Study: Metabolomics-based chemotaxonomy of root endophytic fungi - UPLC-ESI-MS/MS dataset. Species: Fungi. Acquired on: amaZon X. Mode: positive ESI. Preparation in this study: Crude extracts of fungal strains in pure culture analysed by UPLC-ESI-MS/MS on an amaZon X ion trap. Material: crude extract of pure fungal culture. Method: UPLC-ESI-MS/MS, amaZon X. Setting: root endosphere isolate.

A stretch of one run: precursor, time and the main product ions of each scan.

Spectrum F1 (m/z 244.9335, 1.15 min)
109.0527	10
113.0840	9
120.0724	89
123.1157	7
127.9904	8
133.0834	8
141.0842	9
143.9904	5
147.0838	8
159.1372	27
161.0214	5
164.8668	17
169.1009	9
172.9067	21
173.1215	16
175.1380	19
186.1725	37
187.0839	4
199.1780	14
200.0527	13
201.1187	25
209.0439	16
213.1156	9
215.0414	85
216.1157	10
217.1264	72
225.0825	25
225.9285	39
226.8141	15
227.1608	100
241.8968	14
242.8662	5

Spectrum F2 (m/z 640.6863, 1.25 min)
186.1109	6
196.1030	100
197.1167	16
210.1056	7
214.0726	46
215.0787	7
314.0777	5
339.1537	8
360.7407	6
384.8047	8
427.2253	28
494.1784	5
527.2439	54
528.2493	10
547.7830	8
548.1175	8
560.3657	5
561.9799	8
562.2097	8
567.8348	6
576.7908	6
578.1104	5
579.1636	10
592.9295	5
593.7839	6
599.9609	6
603.6272	9
604.8349	8
608.4306	6
609.7908	6
612.2067	8
615.0322	5
615.7092	6
616.9281	5
619.6786	7
621.0344	8

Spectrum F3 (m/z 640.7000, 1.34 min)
185.9365	12
196.0962	100
197.1223	12
214.1050	75
314.0536	20
324.9908	9
357.8349	8
399.2377	8
411.0403	10
416.4594	12
427.2377	61
432.2403	8
444.3777	13
491.8656	7
513.2428	11
527.2296	43
530.0841	8
556.2406	9
556.8658	8
558.9797	13
572.0845	9
576.0140	10
576.9944	27
581.0570	9
586.3662	8
602.9441	17
603.1650	16
604.0791	17
604.8453	10
605.3350	9
605.9532	10
608.9568	7
612.2793	40
613.8442	11
621.1732	9
623.2748	8

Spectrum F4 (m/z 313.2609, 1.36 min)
101.0509	35
133.0420	15
135.1001	19
145.0301	12
163.1779	11
165.1472	12
167.1153	13
185.1777	11
187.2092	10
188.0191	11
209.1157	18
219.1719	14
225.0535	18
225.9595	11
227.2716	15
232.8580	14
235.0164	12
236.2090	13
238.9663	21
251.0289	15
252.0225	23
257.1937	33
259.1323	13
264.0221	15
267.2800	12
276.0530	20
276.8992	29
283.0843	12
283.7404	22
293.0272	17
294.8987	11
295.1642	100
296.1817	99
299.7846	19
308.9280	15
309.2007	10

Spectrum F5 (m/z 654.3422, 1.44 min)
196.0934	86
210.1426	100
211.2611	25
214.1527	67
331.9905	15
350.9603	12
401.3031	11
410.0844	13
412.3394	12
414.1174	13
422.0357	15
427.0635	25
430.8346	17
439.2094	13
441.1548	68
527.1926	29
528.3656	12
528.8530	14
529.0702	15
541.1967	72
541.3402	16
575.6814	13
589.8582	24
592.1073	26
597.3054	13
606.9168	14
618.8603	30
621.5219	14
625.0854	19
626.3439	57
627.2518	15
635.3634	23
637.1370	22
637.6241	22
644.0225	16
654.3494	74

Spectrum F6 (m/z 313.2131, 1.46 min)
107.1317	30
109.1133	77
115.1154	25
122.9342	19
137.0645	44
138.1359	28
145.0094	28
146.8897	32
177.0606	24
223.0531	42
227.1155	29
236.8347	28
253.9883	25
257.2552	60
258.8064	32
262.1155	31
265.8969	26
267.1195	30
271.1465	22
271.9594	23
275.8469	50
276.9905	42
277.3307	39
285.0963	36
287.0560	26
288.9280	29
291.0551	34
292.0588	48
293.0522	80
293.9760	26
294.3018	39
295.0548	100
295.3557	27
296.1579	80
296.3707	62
297.1172	36

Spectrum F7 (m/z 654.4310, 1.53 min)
196.0746	100
200.1629	11
210.0488	85
210.2542	13
214.1118	56
228.2354	20
342.0561	12
407.8358	11
427.2602	16
441.2031	15
477.8032	13
489.2718	10
506.4598	13
527.2288	27
541.2079	51
550.0362	11
555.0648	20
557.0166	18
583.0221	10
590.0052	34
590.9858	21
591.9393	18
593.2053	40
606.9560	19
610.8346	11
616.9565	15
621.1165	11
622.9285	18
626.1854	13
630.4281	13
634.4808	14
635.2043	14
635.9227	14
636.1447	16
636.3722	13
652.3862	11

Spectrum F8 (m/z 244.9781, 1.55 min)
120.0393	100
131.0182	15
131.8361	8
133.0216	15
134.9780	18
135.1267	5
145.1154	8
154.0528	9
157.0530	9
161.0847	7
167.0167	9
173.1225	13
174.9282	15
186.1627	48
187.1254	8
189.1463	7
192.1780	13
199.1228	7
200.0579	19
201.0206	25
203.0843	9
208.0844	12
209.1947	16
210.2092	8
215.0749	53
216.1713	13
217.0973	27
225.0648	26
225.8078	18
226.0637	6
226.9525	7
227.8524	11
228.1241	16
233.8988	8
241.8030	6

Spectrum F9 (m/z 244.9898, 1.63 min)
107.0845	25
120.0054	90
135.0844	20
136.8658	19
146.9896	12
158.8976	24
161.1312	28
165.9593	19
167.0477	12
167.9904	10
171.9760	27
173.0946	24
184.9906	46
186.1235	100
187.0214	12
192.9904	11
196.9682	25
197.1224	23
197.9908	25
199.0643	20
201.0525	11
203.0532	13
208.9909	22
209.2491	10
215.1107	66
215.7816	10
217.0607	97
221.8651	15
224.9020	13
225.2028	36
226.8621	13
227.0820	12
229.1102	17
234.0222	12
242.2163	42

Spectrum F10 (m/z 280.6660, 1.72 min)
109.1164	3
120.0700	4
121.1465	2
122.8723	3
127.1074	2
135.1080	5
136.9571	3
139.0754	3
148.0469	5
150.0553	5
152.9927	6
157.0844	3
164.0363	2
167.0524	2
169.0139	2
180.0356	100
180.9522	7
182.0101	10
183.1232	4
185.0907	3
194.1155	2
207.9904	2
220.1260	2
230.8654	2
245.1073	5
248.1521	2
249.1369	3
253.1514	3
259.9592	3
261.2059	6
262.1013	3
262.7180	4
263.1608	13
264.0781	3
269.8968	2
278.9906	2

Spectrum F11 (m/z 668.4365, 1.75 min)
196.0489	29
210.1144	100
211.0551	21
214.0596	45
228.0733	60
328.1758	16
338.0330	16
365.8658	20
416.7014	14
455.1760	20
455.3784	19
497.2344	22
522.9301	19
528.6526	20
540.1765	21
541.2494	56
555.3226	40
576.7642	16
583.7531	17
584.7804	17
588.6476	15
604.1737	20
604.9464	14
606.3671	23
606.6874	16
620.5034	18
623.0427	31
623.8969	15
630.7444	15
634.9905	14
640.3170	34
642.6039	14
642.8702	15
648.6808	21
649.6216	19
650.0073	68

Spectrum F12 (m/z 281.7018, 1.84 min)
107.1194	2
109.0156	3
111.0837	2
133.0602	2
137.1774	3
148.0538	6
149.1003	7
153.0170	11
154.0455	7
163.1645	5
165.1947	3
167.9431	2
174.9285	2
177.1064	5
179.0773	4
180.0172	100
181.0657	9
181.9995	8
183.0443	3
184.0132	3
190.0845	2
191.2269	4
202.0043	2
207.0557	2
221.0894	3
229.9904	3
237.8976	5
245.2358	4
247.1683	18
248.0488	2
252.1070	4
263.1364	14
264.1009	6
265.1930	15
265.8433	2
274.0532	2

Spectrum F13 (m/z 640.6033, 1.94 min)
185.8367	6
186.0518	5
196.1212	100
197.1934	10
214.1563	45
319.9612	10
343.0318	7
399.1781	6
401.1812	5
414.2057	8
427.1766	14
428.2706	21
452.7719	5
495.7359	5
510.5843	6
527.2595	41
528.2272	6
564.3978	5
578.0804	5
578.9287	6
583.0530	7
592.8687	8
595.0060	7
601.6134	8
601.7959	6
602.1663	7
602.6805	5
603.7735	8
606.0209	6
609.0844	6
612.0068	9
612.3748	27
619.2471	6
619.9473	5
624.3656	5
630.3034	5

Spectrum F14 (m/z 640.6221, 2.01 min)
186.0492	8
187.0529	7
196.1127	100
196.9470	9
197.1373	8
214.1600	62
292.9164	6
314.1165	8
338.8657	8
347.3968	7
365.9633	11
380.0230	7
427.2188	15
427.4528	9
428.2795	8
452.1781	9
457.2093	7
458.7636	7
478.1141	10
485.9281	7
527.0409	12
527.3090	30
528.2523	18
555.8976	8
567.8030	9
575.8376	15
603.0271	8
603.9836	9
605.9878	12
608.0531	9
612.2689	16
619.9394	7
620.7369	7
621.1215	14
622.8696	8
629.5844	9

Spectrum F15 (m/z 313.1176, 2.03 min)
103.1239	20
107.0217	23
109.1069	36
121.1099	26
135.0530	18
136.1253	15
137.0090	31
141.0215	38
152.8346	42
153.0975	27
154.1153	15
167.0889	39
172.1499	23
180.0680	15
237.1967	30
238.1464	15
243.0196	34
246.9438	28
248.9610	57
251.1780	24
253.9496	27
255.1427	22
257.1508	100
261.2405	15
267.2421	21
269.1006	15
277.1917	38
279.2307	22
279.7723	17
285.1159	18
289.0232	38
292.2720	16
293.0895	23
294.0286	36
296.0357	30
296.3027	94

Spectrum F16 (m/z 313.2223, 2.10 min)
109.0870	40
123.1507	30
133.0759	45
135.0730	25
137.1451	36
151.1157	22
164.9902	17
176.9280	34
177.1570	17
209.0842	19
215.1146	31
223.1160	18
232.9846	40
237.2054	35
248.9909	16
253.9401	20
254.9596	22
255.1861	42
256.9494	35
257.2181	32
267.0339	24
267.9262	27
271.0396	25
276.9325	28
277.1796	48
278.0842	21
279.9283	20
281.9284	19
283.0784	23
284.7108	18
290.0127	67
293.1270	36
294.0995	100
294.8994	29
295.2844	35
296.2779	74

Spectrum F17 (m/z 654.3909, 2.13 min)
196.1171	100
197.1378	24
210.1273	51
214.0696	58
228.1306	22
427.2910	21
441.2106	22
442.3317	13
504.7896	14
505.2794	12
526.2720	13
528.3343	17
541.2593	53
542.2089	28
542.3602	12
552.5233	12
556.1489	11
575.3342	11
590.9028	11
591.4601	19
595.1172	13
602.8346	16
608.2452	10
608.5551	11
608.8381	23
613.5795	10
616.9200	17
617.1211	18
617.5158	14
626.2750	49
626.4329	17
632.8630	15
634.7433	15
636.9691	21
637.5219	11
641.2122	14

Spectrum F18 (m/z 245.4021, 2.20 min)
120.0932	62
131.0532	16
143.9842	4
146.8966	23
172.0220	15
173.1115	3
182.9233	2
185.0085	3
186.0936	21
199.9556	27
201.1616	19
202.8643	3
209.1469	12
213.9560	1
215.2403	14
216.2056	2
217.0148	100
217.2345	7
217.8916	31
225.0181	2
225.7600	13
225.9691	8
227.1566	37
228.0849	9
230.2718	8

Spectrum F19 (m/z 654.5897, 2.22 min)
196.0910	69
197.0943	29
200.0941	11
210.0457	100
210.2539	51
214.0500	68
215.1221	13
228.0531	38
312.9593	17
327.9608	11
354.8656	12
427.2809	14
433.0223	20
441.2124	22
445.0058	12
445.3428	11
517.1958	11
525.1155	21
526.3044	11
527.2625	24
541.2097	46
542.2576	16
574.8342	14
581.3971	20
590.1401	11
592.5880	14
593.1320	19
594.8806	10
609.7439	10
616.8703	19
618.7577	26
626.3723	11
628.9906	12
631.6374	20
635.2178	16
636.1939	23

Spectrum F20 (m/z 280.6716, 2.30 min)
109.1449	3
120.0119	6
122.0765	3
137.1440	2
137.8668	2
146.8965	2
147.1664	2
148.0542	4
150.0633	4
153.0594	18
154.0808	3
157.0581	3
158.9985	2
165.8791	3
166.9671	2
180.0530	100
181.0665	18
182.0173	7
188.0843	4
193.9741	2
195.1314	2
200.9906	2
207.0427	3
210.2529	2
231.0015	3
234.0464	2
245.0035	6
245.2710	5
247.9435	3
249.0327	5
259.7928	3
260.9241	3
261.2457	2
262.1296	3
263.1702	11
264.0345	3

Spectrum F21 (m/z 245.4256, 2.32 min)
120.0842	100
121.0385	7
141.1466	10
144.0533	14
149.0929	11
153.9906	5
163.0846	8
170.9904	9
177.0202	3
186.2186	60
187.0739	10
198.9949	12
200.0137	32
201.0613	28
201.1573	6
202.0714	4
203.0002	18
209.1542	21
212.0531	4
215.8971	4
217.1028	56
221.8661	10
224.8654	14
225.1244	6
225.9676	27
227.0743	16
228.9392	25

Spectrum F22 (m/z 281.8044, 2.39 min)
100.0462	3
107.0840	3
109.1319	5
111.1158	2
121.1186	11
123.0249	4
135.0922	6
136.1130	3
141.9691	2
148.0072	9
149.0663	11
151.1175	3
153.0159	17
162.1422	4
163.0616	5
165.1421	4
168.0669	3
170.0437	4
180.0156	100
180.9962	12
182.0261	13
191.0573	4
220.0832	3
221.1158	3
226.0228	2
234.1777	2
245.0869	6
247.1539	32
249.0633	3
252.0600	3
256.7603	4
262.0605	3
263.0797	11
263.2750	11
263.9949	4
265.1808	22

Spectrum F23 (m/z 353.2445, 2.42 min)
165.0088	75
172.9874	10
196.9279	6
212.9984	13
214.9368	83
220.2746	7
258.0544	6
261.2094	7
263.1469	8
271.0359	6
278.0989	6
284.9887	100
286.0251	9
289.9231	8
293.0704	14
294.8361	9
296.1475	12
305.7719	7
307.1008	15
310.1270	7
310.7352	15
310.9859	10
311.8473	8
320.1262	10
320.9297	11
321.1017	6
321.9424	10
330.7432	8
331.9459	7
332.1398	9
333.2668	7
334.0308	33
334.2140	13
335.1234	41
336.0526	10
336.2681	10

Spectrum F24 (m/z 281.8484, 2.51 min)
111.0721	4
120.0558	3
123.1187	4
125.0941	2
135.1071	4
135.9378	2
139.0773	2
140.0531	2
142.0950	2
147.9663	3
149.0721	7
150.8969	4
153.0020	11
162.9966	2
163.9610	2
177.0643	2
179.9472	100
180.0883	12
181.0334	10
181.9884	17
183.0523	2
201.0207	2
206.8444	2
215.0219	2
234.1742	2
240.0366	3
243.8963	3
244.1486	2
245.2134	5
247.2074	25
247.9951	5
249.0916	3
252.0174	3
262.0891	7
263.1910	14
265.1761	16

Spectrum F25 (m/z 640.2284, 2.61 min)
185.9565	13
196.1179	100
197.1680	20
214.1177	83
215.0044	12
344.7496	8
366.1779	8
427.2806	33
428.2042	21
465.0225	12
469.8655	8
482.7096	8
493.1158	7
509.0290	10
512.9595	10
513.3051	8
527.2793	64
528.2756	15
550.2106	16
554.8051	8
573.3363	11
576.1627	8
576.7236	11
577.7484	18
578.7166	7
586.1785	12
592.9659	16
602.8032	9
603.0197	10
603.2992	8
612.1625	25
613.2642	8
619.1165	13
621.3033	9
622.6375	9
625.4594	12

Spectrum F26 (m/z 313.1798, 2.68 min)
103.1092	9
109.0910	46
110.0843	10
121.1376	11
145.0219	10
161.1766	28
163.0891	27
169.0842	19
171.1469	11
175.9902	33
182.9195	11
197.0564	43
199.1335	13
200.1462	9
227.0321	28
233.0219	17
234.9045	16
236.0549	24
239.1025	66
252.1468	18
253.0504	35
253.9937	26
257.1658	67
265.2713	22
269.3029	20
277.1261	16
279.0252	21
285.0226	43
289.0628	11
293.1069	20
293.9983	21
295.0813	27
296.3231	100
296.7437	40
296.9406	17
306.9907	21

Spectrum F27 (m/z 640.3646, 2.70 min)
186.1781	5
196.0579	100
197.0813	7
214.1118	63
310.0886	6
348.2405	6
399.1569	9
406.3030	5
411.8344	7
426.9055	11
427.1615	21
437.9889	5
445.0878	6
477.1275	10
527.2275	31
528.2083	6
530.0850	6
531.8893	8
539.3658	7
540.0531	7
562.8720	11
565.1782	8
575.7670	7
576.0873	8
576.9058	6
581.2416	7
602.8206	9
603.1125	8
612.2637	12
613.1500	8
613.3702	6
614.3629	10
621.7096	5
622.1401	7
623.7336	5
628.2719	7

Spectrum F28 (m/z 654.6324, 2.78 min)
196.0348	63
196.2026	17
210.1040	100
214.0410	54
215.0300	12
227.9142	14
228.1386	35
229.2093	9
343.9595	9
374.8346	13
385.6801	14
416.1164	12
427.2734	10
441.1427	35
459.2410	11
462.8597	10
527.2195	17
541.2079	61
542.2072	22
543.0217	15
547.9287	10
586.6510	10
589.7247	15
590.1795	10
591.8184	9
592.2734	14
607.8713	10
608.3004	15
608.6263	15
613.2131	17
616.8478	13
617.1845	20
617.9672	9
636.7557	14
640.2667	12
641.6847	10

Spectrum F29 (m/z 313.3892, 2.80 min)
101.0532	22
109.0638	40
110.0739	69
123.0967	100
124.9598	55
130.9590	19
133.1777	24
144.9671	62
151.0487	57
165.1256	28
169.0617	33
172.1688	44
175.0218	18
198.0120	17
201.1780	18
224.8830	23
237.1156	64
254.0078	53
255.1206	21
257.1654	51
266.8656	38
269.2716	18
270.1526	36
279.0660	54
283.0545	17
289.8520	37
293.9263	56
294.2195	17
295.1049	56
296.0795	43
296.2713	50
298.0533	30
306.3044	16
310.9269	20
311.3347	51
311.8493	19

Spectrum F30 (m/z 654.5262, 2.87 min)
196.0116	75
199.9907	10
210.0780	100
211.2491	14
214.0839	55
228.1099	15
399.0222	13
412.9333	14
418.0531	18
427.2352	10
432.1402	9
441.2906	12
450.4719	13
475.7107	12
504.1783	9
510.7796	9
527.2087	38
528.3337	14
536.0148	18
541.2156	42
542.2378	25
565.7417	15
576.9282	14
589.8997	11
590.0575	13
591.9430	14
609.6466	9
612.1169	12
617.9095	12
626.2601	13
634.7831	12
636.3857	12
640.8455	10
641.1920	14
644.7097	12
649.1161	16
